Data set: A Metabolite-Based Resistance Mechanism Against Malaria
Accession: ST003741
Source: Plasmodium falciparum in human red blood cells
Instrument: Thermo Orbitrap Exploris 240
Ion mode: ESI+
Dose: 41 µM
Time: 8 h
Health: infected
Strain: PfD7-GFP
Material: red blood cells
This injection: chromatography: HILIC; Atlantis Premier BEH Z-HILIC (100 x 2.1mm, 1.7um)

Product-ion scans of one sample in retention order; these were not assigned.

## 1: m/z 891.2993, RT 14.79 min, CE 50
Strong (>20%):
654.3631,767.4455,768.4489,400.1603,866.5145,553.3077,749.4399,467.1913,750.4290,693.3915

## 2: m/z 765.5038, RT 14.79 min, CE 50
Strong (>20%):
84.0805,110.0709,86.0963,94.0996,209.1724,107.0244,402.6745

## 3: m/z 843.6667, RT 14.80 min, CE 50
Strong (>20%):
654.3640,637.3312,553.3085,767.4509,476.2608,644.3134

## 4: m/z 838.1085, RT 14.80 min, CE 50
Strong (>20%):
110.0714,88.1151,92.0095,459.8194

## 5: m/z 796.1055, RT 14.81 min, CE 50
Strong (>20%):
718.3257,500.4231,430.9226

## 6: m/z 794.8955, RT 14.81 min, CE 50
Strong (>20%):
84.0806,666.0187,146.6880

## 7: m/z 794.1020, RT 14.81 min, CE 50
Strong (>20%):
489.2579,262.0612,110.0713,399.9850,182.2008

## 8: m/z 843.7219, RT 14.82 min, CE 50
Strong (>20%):
818.9738,505.7160,602.2426

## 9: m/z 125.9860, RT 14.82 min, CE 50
Strong (>20%):
108.0446,84.9601,74.1345,83.8155,94.1859,79.8966,66.1904

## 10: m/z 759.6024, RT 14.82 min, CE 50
Strong (>20%):
415.2298

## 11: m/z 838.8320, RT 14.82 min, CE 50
Strong (>20%):
110.0711,120.0807,129.1026,145.0790,136.0758,519.7457

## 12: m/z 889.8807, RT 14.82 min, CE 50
Strong (>20%):
654.3611,884.8257,571.3308,767.4520,553.3090,660.3517,779.4185

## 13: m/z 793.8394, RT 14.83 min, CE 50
Strong (>20%):
110.0712,242.0180,552.3909,178.0550,301.0962

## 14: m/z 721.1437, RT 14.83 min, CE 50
Strong (>20%):
721.1003,721.2493,3327.1538,5594.4517,1030.3175,1020.2087

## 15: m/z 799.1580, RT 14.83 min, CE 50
Strong (>20%):
767.4464

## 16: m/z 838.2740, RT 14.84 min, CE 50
Strong (>20%):
110.0714,228.4117,345.0674,267.3711,110.0039

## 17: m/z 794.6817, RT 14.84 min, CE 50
Strong (>20%):
84.0807,191.1865,230.0443,256.2757,243.1022

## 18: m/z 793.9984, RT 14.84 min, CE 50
Strong (>20%):
84.0807,447.9976,147.5584,144.7502,636.9160,91.5543,241.5212

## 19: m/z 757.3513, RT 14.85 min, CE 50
Strong (>20%):
654.3661,693.3466,688.8967,653.9165

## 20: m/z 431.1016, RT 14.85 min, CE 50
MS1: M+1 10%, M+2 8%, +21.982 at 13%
Strong (>20%):
177.0332,130.0499,126.0349,231.0438,84.0443,302.0612,131.0460,85.0398,423.7457,88.8642

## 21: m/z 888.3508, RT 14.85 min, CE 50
Strong (>20%):
110.0711,129.1021,251.4269

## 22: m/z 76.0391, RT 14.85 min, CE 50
Strong (>20%):
76.0395,61.2346,53.8373,46.0074,66.1567

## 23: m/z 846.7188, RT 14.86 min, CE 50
Strong (>20%):
726.4191

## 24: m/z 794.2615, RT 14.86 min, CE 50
Strong (>20%):
110.0718,84.6856,225.5730,685.9685,330.8840

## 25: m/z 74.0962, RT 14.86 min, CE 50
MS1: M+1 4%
Strong (>20%):
74.0964
Medium (5-20%):
46.0651

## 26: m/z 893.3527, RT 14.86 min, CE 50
Strong (>20%):
654.3593,767.4523,866.4922,655.3517,524.2548,582.2830,620.8653

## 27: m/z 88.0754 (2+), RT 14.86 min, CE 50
Strong (>20%):
88.0755,70.0651,43.0178
Medium (5-20%):
136.0513,143.6184,132.2244,46.7775,165.1063,119.4658,66.7871

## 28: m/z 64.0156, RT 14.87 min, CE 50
Strong (>20%):
45.0968,42.3666

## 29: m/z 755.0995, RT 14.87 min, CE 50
Strong (>20%):
175.4654,388.1440,439.3102

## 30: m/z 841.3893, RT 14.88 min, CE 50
Strong (>20%):
767.4382,654.3552,655.3616,553.3106,768.4459,467.1895,693.3760,772.9317,538.2222,750.4247
